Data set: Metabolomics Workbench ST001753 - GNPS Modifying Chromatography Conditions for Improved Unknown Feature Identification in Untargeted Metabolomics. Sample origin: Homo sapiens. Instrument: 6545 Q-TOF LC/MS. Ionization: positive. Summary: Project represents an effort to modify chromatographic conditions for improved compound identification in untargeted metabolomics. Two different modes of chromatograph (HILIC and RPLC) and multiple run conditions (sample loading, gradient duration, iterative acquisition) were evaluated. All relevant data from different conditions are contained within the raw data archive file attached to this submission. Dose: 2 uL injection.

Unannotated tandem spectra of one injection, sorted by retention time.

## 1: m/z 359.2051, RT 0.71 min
data <- data.frame(mz = c(45.0448, 57.0697, 65.0427, 69.0436, 70.0636, 100.1136, 109.1003, 122.0342, 123.1307, 151.0683, 152.1454, 161.1295, 177.0872, 197.0548, 207.0975, 211.0934, 300.3340, 313.0390, 314.9105, 324.2609, 330.9404, 343.0347),
  y = c(7, 8, 5, 3, 8, 6, 5, 5, 1, 2, 3, 1, 100, 2, 13, 2, 1, 4, 4, 4, 3, 3))

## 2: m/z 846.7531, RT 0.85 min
data <- data.frame(mz = c(57.0598, 81.0629, 237.2495, 245.2581, 263.2719, 313.3225, 547.5911, 548.5941, 549.6069, 550.6108, 551.6238, 573.6134, 574.6191, 575.6302, 576.6321, 577.6501, 601.6528, 602.6578, 603.6677, 811.9148, 829.9363, 830.9427),
  y = c(3, 4, 3, 2, 9, 3, 58, 14, 100, 19, 9, 71, 11, 51, 12, 3, 46, 8, 3, 3, 15, 6))

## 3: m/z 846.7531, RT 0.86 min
data <- data.frame(mz = c(45.0337, 57.0587, 83.0790, 109.0982, 261.2541, 263.2725, 313.3258, 547.5902, 548.5935, 549.6069, 550.6108, 551.6229, 573.6148, 574.6174, 575.6319, 576.6313, 577.6492, 601.6555, 602.6586, 603.6758, 829.9384, 830.9506),
  y = c(3, 5, 3, 5, 4, 13, 3, 58, 13, 100, 22, 14, 80, 16, 69, 13, 6, 52, 10, 4, 13, 4))

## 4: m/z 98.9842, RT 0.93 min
data <- data.frame(mz = c(43.0177, 62.9632, 80.9736, 81.0701, 98.9847),
  y = c(1, 10, 100, 2, 11))

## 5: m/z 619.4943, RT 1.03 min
data <- data.frame(mz = c(87.0431, 195.1346, 195.1980, 305.2425, 440.3560, 523.4149),
  y = c(56, 100, 3, 30, 48, 19))

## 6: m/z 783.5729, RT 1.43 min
data <- data.frame(mz = c(45.0449, 86.0947, 87.0980, 97.0639, 111.1173, 121.0453, 125.0940, 137.0899, 184.0731, 185.0749, 210.0007, 221.1463, 269.1319, 459.3021, 521.6881, 586.3865, 641.5603, 743.3970, 765.6196, 783.5710),
  y = c(3, 5, 2, 1, 1, 1, 2, 1, 100, 9, 1, 1, 2, 2, 1, 2, 1, 2, 2, 65))

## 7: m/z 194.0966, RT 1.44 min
data <- data.frame(mz = c(43.0192, 45.0318, 58.0635, 95.0832, 96.0399, 107.0495, 107.0855, 135.0422, 136.1134, 147.0813, 148.0714, 148.1106, 166.0780, 166.1160, 176.0705, 176.1045, 177.1033, 194.0981),
  y = c(14, 8, 84, 75, 16, 26, 47, 55, 37, 16, 54, 87, 73, 8, 65, 24, 50, 100))

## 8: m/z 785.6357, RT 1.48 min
data <- data.frame(mz = c(45.0438, 86.0938, 184.0731, 185.0780, 186.0775, 503.9641, 785.6472),
  y = c(1, 2, 100, 4, 1, 1, 19))

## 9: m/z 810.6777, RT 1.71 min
data <- data.frame(mz = c(89.0575, 98.9828, 121.1007, 148.0967, 184.0730, 185.0776, 236.2283, 252.2676, 258.0141, 264.2630, 265.1627, 280.2659, 488.3994, 612.6051, 630.6206, 641.5732, 792.6695, 793.6617),
  y = c(3, 2, 1, 3, 100, 3, 1, 1, 2, 1, 2, 4, 2, 3, 4, 2, 2, 2))

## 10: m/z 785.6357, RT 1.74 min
data <- data.frame(mz = c(59.0614, 71.0712, 86.0958, 98.9832, 101.0949, 104.1069, 121.0489, 124.9983, 157.0858, 184.0732, 185.0805, 268.1999, 503.3210, 604.5830, 605.6064, 744.9753, 782.8447),
  y = c(2, 2, 2, 2, 2, 2, 2, 1, 2, 100, 3, 2, 1, 2, 1, 1, 1))

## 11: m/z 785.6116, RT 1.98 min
data <- data.frame(mz = c(86.0981, 89.0573, 184.0735, 185.0767, 186.0780, 240.1897, 497.1963, 605.6070, 655.2672),
  y = c(2, 1, 100, 2, 1, 2, 1, 2, 1))

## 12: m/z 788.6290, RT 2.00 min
data <- data.frame(mz = c(104.1048, 184.0728, 185.0803, 186.0796, 187.0836, 206.0193, 484.8528, 626.5894, 744.5299, 745.5422),
  y = c(3, 100, 16, 3, 3, 2, 1, 1, 1, 2))

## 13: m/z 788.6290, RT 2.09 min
data <- data.frame(mz = c(59.0610, 86.0958, 100.1105, 184.0728, 184.2335, 185.0792, 186.0772, 206.0161, 206.7685, 365.1736, 369.2161, 462.4894, 504.3071, 599.5024, 626.6092, 703.4582, 770.6545),
  y = c(3, 3, 2, 100, 1, 13, 2, 5, 1, 3, 1, 2, 1, 2, 3, 6, 4))

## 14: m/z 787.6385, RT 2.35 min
data <- data.frame(mz = c(97.0639, 184.0737, 185.0759, 186.0785, 769.5508, 769.6380),
  y = c(3, 100, 24, 6, 1, 1))

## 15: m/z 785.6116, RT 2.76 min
data <- data.frame(mz = c(55.0732, 86.0966, 104.1067, 115.0749, 184.0733, 185.0753, 186.0740, 221.0928, 222.1207, 514.0542),
  y = c(2, 1, 1, 1, 100, 2, 2, 2, 1, 1))

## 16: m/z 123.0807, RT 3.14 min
data <- data.frame(mz = c(43.0174, 51.0224, 53.0388, 55.0549, 66.0456, 67.0549, 69.0321, 69.0706, 77.0381, 79.0544, 80.0498, 80.0614, 81.0319, 81.0696, 90.0465, 94.0413, 94.0644, 95.0456, 95.0710, 96.0682, 105.0693, 123.0832),
  y = c(31, 11, 16, 30, 10, 13, 3, 9, 19, 29, 5, 24, 13, 5, 5, 13, 13, 7, 5, 14, 8, 100))

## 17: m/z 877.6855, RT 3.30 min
data <- data.frame(mz = c(104.1057, 184.0731, 184.1481, 185.0762, 325.1620, 369.3660, 488.3893, 818.4893, 819.6116, 820.6026, 877.6865),
  y = c(1, 98, 1, 15, 3, 1, 2, 1, 3, 1, 100))

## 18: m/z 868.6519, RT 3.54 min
data <- data.frame(mz = c(57.0485, 167.0662, 184.0735, 808.5804, 810.5194, 810.5982, 811.0574, 811.6024),
  y = c(3, 1, 32, 1, 2, 100, 1, 29))

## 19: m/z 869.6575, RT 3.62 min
data <- data.frame(mz = c(115.0750, 133.0805, 184.0734, 185.0784, 186.0717, 291.2863, 580.2836, 742.5303, 810.5962, 811.6037, 811.7030, 812.6033),
  y = c(3, 1, 38, 5, 1, 2, 3, 2, 9, 100, 2, 15))

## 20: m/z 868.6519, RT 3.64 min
data <- data.frame(mz = c(184.0724, 808.5891, 809.5819, 810.5987, 810.9097, 811.0024, 811.2001, 811.6036),
  y = c(27, 2, 1, 100, 1, 2, 1, 27))

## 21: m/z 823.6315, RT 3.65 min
data <- data.frame(mz = c(80.9723, 98.1289, 184.0741, 185.0773, 186.0735, 196.0710, 302.1823, 681.5935, 764.4678, 806.4694, 822.1094, 823.6222),
  y = c(4, 1, 100, 22, 2, 1, 2, 4, 2, 2, 3, 73))

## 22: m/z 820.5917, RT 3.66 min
data <- data.frame(mz = c(86.0966, 184.0729, 185.0779, 635.3801, 664.4533, 700.3986, 761.4556, 762.4505, 820.5924),
  y = c(5, 100, 1, 1, 1, 1, 2, 2, 80))

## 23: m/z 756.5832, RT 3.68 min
data <- data.frame(mz = c(86.0948, 184.0728, 185.0747, 186.0733, 240.0947, 343.2042, 756.5823),
  y = c(1, 100, 4, 2, 1, 1, 54))

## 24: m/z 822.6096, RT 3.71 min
data <- data.frame(mz = c(71.0713, 118.1230, 164.9231, 184.0730, 184.1318, 185.0763, 570.3420, 717.7029, 763.4577, 766.0837, 822.6078),
  y = c(3, 3, 1, 100, 1, 7, 3, 2, 4, 3, 83))

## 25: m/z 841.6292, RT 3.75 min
data <- data.frame(mz = c(86.0979, 184.0730, 653.3018, 690.1946, 781.5601, 782.5709, 783.4484, 783.5725, 784.3454, 784.4883, 784.5837, 785.4830),
  y = c(5, 45, 1, 5, 2, 2, 2, 100, 3, 1, 27, 1))

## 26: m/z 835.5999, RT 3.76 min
data <- data.frame(mz = c(86.0958, 98.9798, 184.0728, 185.0774, 565.3741, 566.5228, 593.3871, 650.4742, 679.4686, 689.4965, 690.5008, 694.6049, 835.6023),
  y = c(4, 2, 100, 10, 1, 1, 1, 2, 1, 1, 5, 1, 82))

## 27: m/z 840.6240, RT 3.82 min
data <- data.frame(mz = c(184.0727, 186.0742, 332.2623, 782.5657, 783.5671, 783.9353, 784.0010, 804.5726, 822.6286, 840.6339),
  y = c(71, 4, 1, 100, 21, 3, 1, 1, 4, 13))

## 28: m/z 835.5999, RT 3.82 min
data <- data.frame(mz = c(59.0733, 71.0720, 184.0733, 222.0905, 525.3718, 552.3424, 563.2272, 566.3630, 648.4299, 649.4655, 650.4675, 677.4536, 679.4531, 689.4792, 690.5010, 735.4972, 776.5895, 835.6036),
  y = c(8, 4, 100, 3, 1, 2, 2, 3, 2, 3, 4, 3, 1, 2, 8, 2, 2, 49))

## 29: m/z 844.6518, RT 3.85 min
data <- data.frame(mz = c(86.0951, 184.0725, 185.0739, 502.3256, 781.4939, 785.5898, 786.4086, 786.5978, 786.6906, 787.6038, 788.2922),
  y = c(1, 35, 2, 1, 2, 3, 1, 100, 2, 19, 1))

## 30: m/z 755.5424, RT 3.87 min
data <- data.frame(mz = c(184.0732, 185.0752, 755.5400),
  y = c(100, 3, 15))

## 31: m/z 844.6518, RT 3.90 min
data <- data.frame(mz = c(184.0741, 184.1269, 310.2035, 542.3113, 632.1555, 785.5795, 786.5210, 786.5992, 786.7789, 787.2762, 787.3152, 787.6017, 787.7922, 826.6004),
  y = c(40, 1, 7, 6, 3, 3, 2, 100, 1, 2, 1, 24, 1, 2))

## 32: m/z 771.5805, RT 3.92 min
data <- data.frame(mz = c(86.0965, 104.1064, 184.0733, 185.0742, 771.5767),
  y = c(5, 2, 100, 4, 12))

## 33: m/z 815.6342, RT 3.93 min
data <- data.frame(mz = c(86.0975, 184.0733, 185.0759, 185.1541, 756.5543, 757.5594, 758.3541, 758.5672, 760.0109, 760.3860, 797.5398, 815.6275),
  y = c(2, 61, 2, 1, 1, 6, 1, 100, 1, 1, 3, 26))

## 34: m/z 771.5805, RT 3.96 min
data <- data.frame(mz = c(86.0954, 184.0732, 185.0724, 628.5370, 771.5823),
  y = c(1, 100, 1, 1, 13))

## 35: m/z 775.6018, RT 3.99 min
data <- data.frame(mz = c(71.0500, 86.0974, 104.1030, 114.0629, 117.0913, 184.0737, 184.1364, 184.2309, 185.0802, 186.0774, 385.2683, 386.2774, 387.2917, 392.2936, 591.3497, 634.5195, 635.5434, 718.5634, 757.5402, 775.6046),
  y = c(3, 4, 1, 4, 3, 93, 2, 1, 9, 4, 7, 2, 7, 8, 4, 1, 8, 3, 2, 100))

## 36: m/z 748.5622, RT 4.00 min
data <- data.frame(mz = c(44.0498, 60.0805, 86.0945, 96.0868, 109.1016, 117.0709, 131.0855, 133.1015, 184.0734, 185.0762, 186.0753, 213.1668, 267.2043, 361.2764, 364.2641, 365.2660, 382.2643, 385.2323, 385.2739, 386.2754, 465.3528, 607.5146),
  y = c(4, 3, 2, 1, 2, 2, 2, 2, 100, 8, 2, 2, 2, 3, 13, 4, 2, 2, 33, 3, 2, 3))

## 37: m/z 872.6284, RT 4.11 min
data <- data.frame(mz = c(139.0719, 184.0325, 184.0722, 185.0739, 206.0894, 758.5673, 759.4682, 759.5698, 760.0017, 760.4422, 760.5804, 760.7106),
  y = c(3, 2, 20, 4, 1, 14, 2, 100, 1, 1, 45, 1))

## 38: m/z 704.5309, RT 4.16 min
data <- data.frame(mz = c(45.0449, 87.0429, 114.0638, 184.0726, 185.0766, 186.0761, 524.3967, 541.3882, 669.5674, 686.5527, 704.5244),
  y = c(2, 1, 2, 100, 8, 2, 2, 1, 1, 1, 33))

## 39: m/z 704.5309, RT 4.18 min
data <- data.frame(mz = c(86.0955, 98.9844, 133.0851, 184.0730, 185.0779, 313.2740, 394.2891, 563.5368),
  y = c(3, 1, 1, 100, 8, 2, 2, 2))

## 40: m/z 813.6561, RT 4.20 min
data <- data.frame(mz = c(86.0955, 169.0881, 184.0732, 185.0744, 700.5245, 795.5885, 796.5610),
  y = c(1, 1, 100, 2, 1, 5, 3))

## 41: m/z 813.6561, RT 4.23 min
data <- data.frame(mz = c(45.0446, 59.0509, 59.0607, 86.0966, 184.0737, 185.0752, 186.0767, 795.5803, 795.6718, 796.5630, 796.6073),
  y = c(1, 1, 2, 1, 100, 5, 1, 7, 2, 2, 1))

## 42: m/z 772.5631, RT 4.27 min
data <- data.frame(mz = c(56.0499, 98.9831, 119.0832, 147.1153, 184.0733, 230.2487, 277.1191, 341.2989, 357.2352, 357.2603, 423.2383, 629.5513, 630.5527, 631.5573, 632.5661, 713.4472, 754.5363, 755.5782, 772.5560),
  y = c(2, 1, 2, 2, 100, 2, 1, 3, 3, 1, 1, 2, 3, 14, 6, 5, 4, 1, 99))

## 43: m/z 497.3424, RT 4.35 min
data <- data.frame(mz = c(59.0595, 60.0794, 69.0715, 81.0698, 86.0964, 87.0986, 104.1066, 105.1111, 113.0932, 114.0642, 133.0842, 158.1288, 181.1221, 184.0730, 185.0762, 186.0748, 198.1860, 212.1604, 258.1139, 391.2898, 479.3298, 497.3418),
  y = c(1, 2, 2, 2, 3, 2, 17, 2, 3, 1, 6, 3, 4, 100, 28, 2, 2, 1, 3, 2, 2, 29))

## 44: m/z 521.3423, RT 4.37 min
data <- data.frame(mz = c(45.0464, 55.0552, 59.0610, 86.0968, 89.0569, 95.0867, 104.1069, 137.0455, 166.0690, 184.0730, 185.0772, 258.1131, 503.3279, 504.3464, 521.3419),
  y = c(2, 1, 2, 4, 1, 2, 28, 2, 1, 100, 10, 1, 2, 6, 10))

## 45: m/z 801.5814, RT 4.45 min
data <- data.frame(mz = c(184.0732, 185.0761, 186.0727, 485.8188, 598.1319, 743.5627, 759.4317, 783.4575, 783.5725, 783.8854, 784.5116, 784.5853, 784.7883, 785.2405, 799.4440, 801.5927),
  y = c(100, 8, 3, 1, 2, 1, 2, 1, 48, 1, 1, 48, 1, 1, 1, 9))

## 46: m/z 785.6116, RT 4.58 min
data <- data.frame(mz = c(45.0456, 104.1063, 124.9973, 184.0740, 594.2444, 665.4489, 728.4490, 768.5300),
  y = c(2, 3, 2, 100, 3, 2, 2, 1))

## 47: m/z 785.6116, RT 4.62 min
data <- data.frame(mz = c(60.0800, 86.0980, 104.1054, 147.0796, 184.0728, 185.0746, 264.0491, 433.3787, 741.5242),
  y = c(2, 4, 2, 2, 100, 7, 2, 2, 1))

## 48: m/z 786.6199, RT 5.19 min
data <- data.frame(mz = c(98.9852, 124.9997, 184.0735, 184.1437, 185.0761),
  y = c(2, 1, 100, 1, 6))

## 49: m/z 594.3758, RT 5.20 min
data <- data.frame(mz = c(59.0599, 60.0633, 126.0047, 184.0346, 184.0733, 185.0766, 208.1378, 310.3119, 331.1597, 356.1377, 440.2574, 549.2321, 594.3705),
  y = c(10, 7, 8, 2, 100, 5, 7, 5, 2, 2, 3, 1, 51))

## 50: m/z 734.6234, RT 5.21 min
data <- data.frame(mz = c(59.0600, 86.0959, 177.1123, 184.0725, 185.0760, 186.0705, 265.1612, 422.2475, 542.2708, 676.4065, 734.6206),
  y = c(6, 4, 3, 100, 20, 1, 1, 1, 1, 4, 45))

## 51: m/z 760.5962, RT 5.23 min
data <- data.frame(mz = c(86.0949, 98.9818, 104.1060, 124.9984, 184.0729, 185.0775, 518.3203, 742.6345),
  y = c(1, 1, 3, 1, 100, 6, 1, 1))

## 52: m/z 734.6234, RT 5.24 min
data <- data.frame(mz = c(57.0692, 86.0960, 184.0736, 185.0767, 734.6235),
  y = c(1, 3, 100, 13, 34))

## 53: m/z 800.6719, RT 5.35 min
data <- data.frame(mz = c(86.0963, 184.0732, 185.0763, 800.6705),
  y = c(1, 100, 8, 24))

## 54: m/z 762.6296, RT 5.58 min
data <- data.frame(mz = c(59.0605, 184.0732, 184.1270, 185.0763, 186.0788, 233.1682, 279.1707, 369.3722, 431.4526, 704.5770, 705.5779, 744.6501),
  y = c(2, 100, 1, 6, 13, 8, 11, 5, 3, 45, 6, 2))

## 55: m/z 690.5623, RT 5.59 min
data <- data.frame(mz = c(60.0814, 104.1093, 184.0737, 185.0769, 186.0781, 672.5496, 690.5620),
  y = c(1, 1, 100, 22, 3, 2, 23))

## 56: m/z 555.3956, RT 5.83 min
data <- data.frame(mz = c(45.0439, 89.0600, 104.1068, 184.0729, 185.0755, 259.1090, 268.2649, 280.2655, 315.2816, 371.2224, 479.3314, 496.3408, 497.3441, 497.4231, 498.3407, 519.1955, 537.3915),
  y = c(3, 3, 4, 100, 20, 1, 1, 1, 1, 2, 3, 4, 56, 1, 5, 1, 1))

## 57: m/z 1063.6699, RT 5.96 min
data <- data.frame(mz = c(104.1023, 105.1102, 184.0721, 496.8765, 518.3148, 520.3383, 521.3969, 522.3552, 534.3467, 542.3239, 542.8505, 543.3293, 544.3317, 544.4117, 544.4590, 545.3281, 943.9764, 1043.6359, 1061.5916, 1063.6687),
  y = c(1, 1, 7, 1, 1, 7, 1, 11, 1, 11, 1, 10, 5, 4, 1, 1, 1, 2, 1, 100))

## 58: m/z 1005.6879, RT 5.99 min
data <- data.frame(mz = c(86.0922, 104.1068, 125.0006, 184.0717, 492.3436, 496.3380, 497.3348, 500.5110, 509.3327, 509.3798, 510.3524, 510.3827, 524.3652, 546.3672, 599.4355, 613.4525, 741.6099, 1005.6962),
  y = c(1, 7, 1, 12, 2, 16, 5, 1, 1, 1, 16, 12, 1, 1, 1, 2, 1, 100))

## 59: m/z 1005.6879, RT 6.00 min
data <- data.frame(mz = c(104.1067, 198.0904, 242.1789, 496.3397, 497.3339, 498.3512, 508.3257, 508.3752, 509.3737, 510.2515, 510.3524, 510.3857, 511.3836, 599.4382, 600.4316, 613.4814, 625.4678, 645.2652, 704.1388, 798.1240, 988.7056, 1005.7022),
  y = c(19, 1, 1, 16, 2, 2, 1, 1, 3, 1, 9, 11, 2, 3, 1, 1, 2, 1, 1, 1, 3, 100))

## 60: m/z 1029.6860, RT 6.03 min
data <- data.frame(mz = c(104.1066, 475.2194, 475.7957, 497.3368, 510.3835, 520.2311, 520.3248, 534.1292, 534.2988, 534.3878, 534.5646, 535.3046, 535.4173, 535.7553, 599.4454, 600.4402, 712.3016, 991.6419, 992.6573, 1015.6271),
  y = c(34, 3, 2, 1, 2, 2, 1, 3, 100, 2, 1, 10, 1, 2, 5, 4, 3, 2, 2, 3))

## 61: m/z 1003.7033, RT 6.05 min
data <- data.frame(mz = c(104.1067, 184.0682, 313.2037, 469.8849, 478.3339, 496.3354, 496.8174, 497.3495, 508.3268, 508.3732, 509.1998, 509.3771, 510.0421, 520.2747, 522.3652, 599.4354, 608.0652, 986.6522, 1003.7056),
  y = c(26, 4, 1, 2, 1, 11, 1, 1, 2, 18, 1, 2, 2, 1, 1, 2, 1, 3, 100))

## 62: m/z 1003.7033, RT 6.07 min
data <- data.frame(mz = c(59.0592, 86.0982, 184.0709, 478.3232, 478.7150, 482.3035, 494.3226, 496.3395, 508.3729, 509.3784, 516.3005, 534.2922, 957.4761, 996.3966, 1003.7039),
  y = c(12, 8, 4, 5, 2, 3, 10, 25, 8, 7, 8, 2, 3, 3, 100))

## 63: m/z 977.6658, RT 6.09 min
data <- data.frame(mz = c(184.0731, 258.1070, 478.3093, 482.3159, 482.3598, 496.3376, 497.3336, 518.3309, 542.3152, 562.3166, 585.4427, 599.4481, 679.4219, 977.6568),
  y = c(27, 3, 3, 9, 28, 9, 2, 1, 8, 1, 4, 3, 3, 100))
